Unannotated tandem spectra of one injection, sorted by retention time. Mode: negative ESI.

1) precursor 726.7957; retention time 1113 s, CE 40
> 148.9576/64
> 156.9463/68
> 231.1874/65
> 278.8679/86
> 338.8575/270
> 356.8615/307
> 367.3891/59
> 374.8737/999
> 550.8389/160
> 599.5943/70

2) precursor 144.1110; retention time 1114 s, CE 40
> 57.1783/819
> 57.4262/919
> 64.5941/854
> 70.4175/834
> 73.4045/966
> 86.3262/999
> 115.4745/866

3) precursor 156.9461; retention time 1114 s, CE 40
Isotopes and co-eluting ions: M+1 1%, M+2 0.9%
> 78.9591/999
> 156.9462/823

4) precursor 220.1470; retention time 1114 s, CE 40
> 52.9951/12
> 55.0444/13
> 76.9023/12
> 148.0528/77
> 205.1237/288
> 220.1476/999

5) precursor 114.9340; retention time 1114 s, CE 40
> 94.0651/36
> 97.9313/279
> 114.9340/999

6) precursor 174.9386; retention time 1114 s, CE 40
> 78.9590/422
> 156.9462/999

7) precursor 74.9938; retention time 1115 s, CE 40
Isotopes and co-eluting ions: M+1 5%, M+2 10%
> 59.9671/370
> 74.9903/159
> 74.9943/999

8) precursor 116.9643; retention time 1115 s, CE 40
> 99.9259/999

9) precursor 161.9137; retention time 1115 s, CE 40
> 90.0774/40
> 115.9207/999
> 161.9136/192

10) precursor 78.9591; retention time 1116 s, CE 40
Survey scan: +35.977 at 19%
> 78.9189/11
> 78.9591/999

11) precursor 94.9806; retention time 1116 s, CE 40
> 77.9696/999
> 84.6852/48

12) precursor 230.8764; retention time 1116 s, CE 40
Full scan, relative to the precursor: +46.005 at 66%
> 74.0329/46
> 78.9590/999
> 90.0589/49
> 90.9075/46
> 212.9035/156
> 215.8528/199
> 230.8763/325

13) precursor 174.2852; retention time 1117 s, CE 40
> 78.9590/418
> 156.9461/999

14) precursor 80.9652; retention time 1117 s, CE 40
> 50.0045/42
> 78.9591/376
> 80.9653/999

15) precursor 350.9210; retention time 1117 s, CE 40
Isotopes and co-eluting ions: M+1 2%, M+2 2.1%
> 78.9590/199
> 156.9462/715
> 174.9568/999

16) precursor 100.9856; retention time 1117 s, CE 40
> 54.0110/336
> 56.9957/999
> 60.9933/411
> 73.0296/510
> 91.9482/418

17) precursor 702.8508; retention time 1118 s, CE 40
> 112.8544/274
> 121.9676/297
> 156.9465/566
> 174.9569/999
> 350.9210/561
> 459.6574/302
> 528.0746/316
> 644.7582/323

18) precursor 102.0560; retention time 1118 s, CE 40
> 68.6287/816
> 89.2589/999
> 96.4577/774
> 102.0560/847

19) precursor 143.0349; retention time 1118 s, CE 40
> 54.1006/759
> 63.0261/749
> 63.9324/915
> 69.2057/816
> 106.2546/999

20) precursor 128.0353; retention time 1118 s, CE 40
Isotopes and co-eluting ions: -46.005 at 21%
> 54.1310/915
> 82.7802/999

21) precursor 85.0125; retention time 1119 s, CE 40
> 54.1313/852
> 57.0449/907
> 68.7761/999
> 69.7015/950

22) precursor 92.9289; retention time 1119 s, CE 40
> 65.0396/497
> 73.0114/123
> 74.9910/287
> 76.9876/160
> 92.9290/999

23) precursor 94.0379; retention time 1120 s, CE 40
> 66.0348/66
> 71.9545/47
> 76.9702/156
> 94.0379/999

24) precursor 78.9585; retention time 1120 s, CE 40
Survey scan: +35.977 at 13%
> 78.9189/10
> 78.9590/999

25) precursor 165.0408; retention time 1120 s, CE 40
> 74.9907/99
> 91.0213/57
> 93.0344/54
> 121.0295/610
> 149.0095/999
> 154.0596/65
> 165.0410/180

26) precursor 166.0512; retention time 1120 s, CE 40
> 68.9955/26
> 79.9574/573
> 80.9650/36
> 166.0543/999

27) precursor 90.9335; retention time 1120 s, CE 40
> 59.9672/68
> 74.9908/999
> 90.9336/547

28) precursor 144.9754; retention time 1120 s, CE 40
> 59.0109/905
> 72.5678/999
> 91.3678/951
> 100.3463/827
> 108.5493/977
> 132.3113/883

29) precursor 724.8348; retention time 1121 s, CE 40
> 89.8686/137
> 156.9457/815
> 174.9563/999
> 372.8973/837
> 527.8834/184

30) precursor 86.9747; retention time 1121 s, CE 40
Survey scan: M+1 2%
> 78.9591/999

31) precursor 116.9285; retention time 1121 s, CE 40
> 55.2292/65
> 56.7312/57
> 60.4400/78
> 65.8255/62
> 67.5736/72
> 71.9916/71
> 78.6993/68
> 100.9258/999

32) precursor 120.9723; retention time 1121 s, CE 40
> 93.0347/475
> 94.9932/999
> 120.9724/332

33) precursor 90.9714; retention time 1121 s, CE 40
> 59.9672/72
> 74.9908/999
> 90.9711/42

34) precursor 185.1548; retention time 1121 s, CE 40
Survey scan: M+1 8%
> 141.0917/76
> 185.1548/999

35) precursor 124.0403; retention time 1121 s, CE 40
> 60.0919/423
> 75.0849/379
> 78.0390/391
> 105.0849/390
> 124.0403/999

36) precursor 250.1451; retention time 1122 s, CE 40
> 53.9593/35
> 78.9591/283
> 156.8994/31
> 178.0514/107
> 195.0938/36
> 214.9269/76
> 216.8510/120
> 217.8504/36
> 231.8747/271
> 232.8730/112
> 234.1142/55
> 244.8567/47
> 250.1452/999

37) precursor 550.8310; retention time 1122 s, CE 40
> 78.9593/95
> 156.9467/87
> 278.8678/110
> 338.8587/274
> 356.8636/346
> 366.0962/62
> 374.8754/999

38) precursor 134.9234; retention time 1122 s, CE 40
> 67.0942/680
> 73.0425/651
> 90.9331/999

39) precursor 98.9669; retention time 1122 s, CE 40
> 51.8107/847
> 52.9985/916
> 61.9779/907
> 64.8076/999
> 69.9672/869
> 72.1642/881

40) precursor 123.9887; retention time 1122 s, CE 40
> 70.3094/916
> 78.9590/999
> 85.2983/826
> 87.4910/839

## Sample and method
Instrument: Thermo Q Exactive HF-X Orbitrap
Method: negative ion data-dependent MS/MS
Run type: pooled QC
Sample: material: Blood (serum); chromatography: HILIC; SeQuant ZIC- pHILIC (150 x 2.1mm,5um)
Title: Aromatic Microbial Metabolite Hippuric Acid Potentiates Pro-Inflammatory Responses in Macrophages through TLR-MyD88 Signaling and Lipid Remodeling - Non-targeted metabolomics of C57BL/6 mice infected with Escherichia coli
